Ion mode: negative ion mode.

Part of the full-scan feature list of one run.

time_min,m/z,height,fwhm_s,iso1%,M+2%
3.98,223.059,6.0e2,3,14,-
3.98,609.145,4.9e2,3,28,-
3.98,824.146,4.1e2,2,70,-
3.98,484.030,2.6e2,2,42,11
3.98,247.061,2.6e2,3,18,-
3.98,190.027,1.4e2,3,-,-
3.98,206.055,1.1e2,3,-,-
3.98,265.071,9.5e1,3,-,-
3.98,325.095,8.4e1,3,-,-
3.98,455.079,6.6e1,2,-,-
3.98,769.221,4.8e1,3,-,-
3.99,519.192,1.3e2,3,-,-
3.99,164.049,9.1e1,4,-,-
3.99,474.002,6.1e1,4,-,-
4.00,681.236,1.4e2,3,35,-
4.00,667.184,6.2e1,6,-,-
4.02,485.111,6.7e1,3,-,-
4.03,431.192,3.8e2,3,22,-
4.03,386.190,6.2e1,2,-,-
4.03,223.133,4.7e1,2,-,-
4.04,369.083,1.6e2,4,-,-
4.04,307.088,1.4e2,3,17,9
4.04,389.131,1.2e2,4,-,-
4.04,991.358,5.2e1,3,-,-
4.09,193.051,6.5e1,3,12,-
4.09,474.109,5.0e1,3,-,-
4.12,755.200,8.9e1,4,51,-
4.13,137.010,5.1e1,40,-,-
4.14,267.088,5.6e1,4,-,-
4.15,1343.365,7.3e1,4,-,-
4.16,648.162,3.0e2,4,78,-
4.16,1341.338,2.7e2,4,67,28
4.16,825.245,1.1e2,3,-,-
4.16,567.134,5.8e1,5,49,-
4.16,657.160,5.3e1,5,48,-
4.17,460.132,1.3e2,4,-,-
4.17,657.170,5.1e1,4,50,-
4.20,513.209,2.3e2,3,-,-
4.21,551.180,7.2e1,8,-,-
4.25,389.127,5.9e1,3,-,-
4.26,593.145,2.6e3,4,32,8
4.26,692.066,1.1e2,2,-,-
4.26,693.074,9.0e1,4,-,-
4.26,596.147,4.4e1,4,-,-
4.27,322.093,1.5e2,4,-,-
4.28,915.283,8.2e1,4,42,20
4.29,420.039,1.5e2,4,-,-
4.29,696.148,6.5e1,3,-,-
4.29,101.025,4.5e1,4,-,-
4.30,235.121,1.1e2,4,-,-
4.30,692.072,5.8e1,3,-,-
4.30,335.045,5.5e1,3,-,-
4.30,662.212,4.5e1,2,-,-
4.31,581.185,7.5e1,3,-,-
4.32,535.193,1.1e2,3,-,-
4.34,623.167,9.6e1,3,-,-
4.34,513.215,5.6e1,4,-,-
4.37,753.229,7.7e1,3,-,-
4.37,943.336,5.4e1,5,47,-
4.37,739.207,5.3e1,4,-,-
4.39,385.187,2.2e2,3,18,-
4.39,530.107,1.2e2,3,27,-
4.39,475.171,7.2e1,4,-,-
4.40,431.192,8.0e1,3,-,-
4.43,329.139,4.6e1,4,-,-
4.44,419.136,5.0e1,3,-,-
4.45,521.201,6.7e1,3,44,-
4.45,739.221,4.4e1,4,-,-
4.47,797.321,1.5e2,4,-,-
4.47,813.322,1.4e2,3,-,-
4.47,814.314,6.4e1,3,-,-
4.51,483.060,6.1e1,3,-,-
4.52,477.050,3.5e3,4,-,-
4.52,480.058,2.0e3,3,24,15
4.52,478.063,9.5e2,3,-,-
4.52,447.050,6.8e2,3,-,-
4.52,479.061,6.7e2,4,-,-
4.52,575.983,1.4e2,3,31,21
4.52,385.153,6.2e1,5,-,-
4.52,1008.048,4.8e1,3,46,-
4.52,446.043,9.2e2,3,-,-
4.52,448.067,5.0e2,3,-,-
4.53,464.071,1.7e2,3,23,-
4.56,137.009,4.8e1,38,-,-
4.57,431.191,7.2e2,3,25,7
4.57,530.110,2.9e2,3,30,-
4.57,485.106,1.1e2,4,-,-
4.57,510.055,6.8e1,5,-,-
4.57,473.162,4.2e1,2,-,-
4.61,577.145,4.1e3,5,-,-
4.61,578.158,1.4e3,4,24,-
4.61,676.073,2.2e2,4,-,-
4.61,677.081,1.9e2,4,34,-
4.61,640.158,5.9e1,3,-,-
4.61,116.930,4.5e1,5,-,-
4.62,1155.313,6.4e1,3,79,-
4.63,975.369,4.5e1,3,-,-
4.66,565.190,2.3e2,4,29,-
4.68,607.165,6.0e1,3,-,-
4.69,521.204,1.6e2,4,34,-
